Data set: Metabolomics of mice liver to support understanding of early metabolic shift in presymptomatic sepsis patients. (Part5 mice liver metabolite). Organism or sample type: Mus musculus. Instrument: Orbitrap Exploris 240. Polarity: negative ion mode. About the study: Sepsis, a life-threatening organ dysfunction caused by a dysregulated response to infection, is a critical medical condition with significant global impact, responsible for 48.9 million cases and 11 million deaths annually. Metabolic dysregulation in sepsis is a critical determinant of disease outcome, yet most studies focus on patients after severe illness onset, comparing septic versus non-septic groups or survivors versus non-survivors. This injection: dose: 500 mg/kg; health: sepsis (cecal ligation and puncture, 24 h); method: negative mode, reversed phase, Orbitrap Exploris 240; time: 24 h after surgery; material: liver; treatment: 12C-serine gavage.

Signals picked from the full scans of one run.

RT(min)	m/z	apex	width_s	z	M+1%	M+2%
10.12	238.858	3.9e4	30	-	-	-
10.12	177.952	2.8e4	36	-	-	-
10.13	380.922	5.0e4	105	-	-	-
10.13	517.779	3.9e4	28	-	-	-
10.13	493.820	3.6e4	8	-	-	-
10.13	678.797	3.5e4	5	-	-	-
10.13	231.871	3.5e4	7	-	-	-
10.13	556.721	3.3e4	6	-	-	-
10.14	557.871	3.7e4	45	-	-	-
10.14	324.908	3.3e4	11	-	-	-
10.14	394.818	3.0e4	9	-	-	-
10.15	248.922	3.5e4	17	-	-	-
10.15	184.890	3.2e4	7	-	-	-
10.15	679.705	3.0e4	6	-	-	-
10.15	261.881	2.9e4	9	-	-	-
10.16	223.901	1.0e5	11	-	-	-
10.17	256.921	2.8e4	4	-	-	-
10.18	131.944	3.4e4	28	-	-	-
10.19	462.878	9.1e4	11	-	-	-
10.19	339.807	5.3e4	18	-	-	-
10.19	327.831	4.7e4	47	-	-	-
10.19	321.889	3.6e4	9	-	-	-
10.19	582.881	3.4e4	13	-	-	-
10.19	418.846	3.2e4	15	-	-	-
10.19	314.848	2.9e4	7	-	-	-
10.20	669.750	3.6e4	20	-	-	-
10.20	519.778	3.3e4	6	-	-	-
10.20	594.838	3.2e4	13	-	-	-
10.22	489.826	4.8e4	42	-	-	-
10.22	117.000	3.9e4	47	-	-	-
10.22	206.979	2.9e4	12	-	-	-
10.23	146.884	3.8e4	49	-	-	-
10.23	321.872	3.2e4	7	-	-	-
10.23	217.872	2.9e4	19	-	-	-
10.24	219.951	1.1e5	10	-	-	-
10.24	290.890	4.1e4	24	-	-	-
10.24	518.831	2.9e4	17	-	-	-
10.24	348.839	2.8e4	12	-	-	-
10.25	102.933	7.2e4	7	-	-	-
10.25	293.179	3.7e4	10	-	-	-
